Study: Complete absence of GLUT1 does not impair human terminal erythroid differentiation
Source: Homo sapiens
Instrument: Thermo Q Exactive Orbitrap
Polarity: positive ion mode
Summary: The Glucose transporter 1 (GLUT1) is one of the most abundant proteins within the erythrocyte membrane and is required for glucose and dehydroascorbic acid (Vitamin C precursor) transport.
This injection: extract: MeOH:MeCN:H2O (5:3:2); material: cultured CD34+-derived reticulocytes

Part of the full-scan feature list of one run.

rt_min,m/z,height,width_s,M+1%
0.95,286.0554,6.2e5,8,12
0.95,204.0866,3.2e5,22,-
0.95,258.0607,3.0e5,8,-
0.96,241.1544,1.2e6,15,13
1.01,132.1020,9.9e5,7,6
1.01,86.0971,5.1e5,7,6
1.02,608.0882,3.8e5,22,-
1.04,229.1546,5.9e5,17,-
1.05,218.1385,1.2e6,5,11
1.07,140.0818,4.0e5,17,-
1.15,322.9924,3.2e5,37,7
1.35,141.1133,2.2e6,61,6
1.35,380.1481,7.0e5,8,16
1.35,141.9586,5.2e5,54,-
1.39,166.0862,4.8e5,12,10
1.39,120.0810,4.1e5,13,11
1.61,158.9613,3.6e5,51,3
1.64,194.1175,3.6e5,3,-
1.66,220.1178,5.7e6,2,10
1.66,242.0997,1.4e6,2,10
1.66,203.2230,7.8e5,3,10
1.66,485.3581,6.2e5,1,27
1.67,243.1827,3.1e6,2,31
1.67,302.1959,3.1e6,2,15
1.67,256.8503,2.6e6,2,46
1.67,384.7717,9.7e5,2,44
1.67,242.1750,3.8e5,1,44
1.67,221.1697,3.4e5,2,24
1.67,263.6841,2.8e5,1,-
1.68,293.1906,4.3e6,2,35
1.68,279.6860,1.1e6,1,31
1.68,290.1890,1.0e6,1,49
1.68,585.3743,9.2e5,2,35
1.68,394.1641,8.1e5,1,-
1.68,318.1658,6.8e5,2,-
1.68,235.1854,6.7e5,2,26
1.68,223.4875,3.7e5,2,42
1.68,193.1385,3.4e5,2,18
1.69,239.1488,1.7e6,1,-
1.69,294.8609,1.5e6,1,52
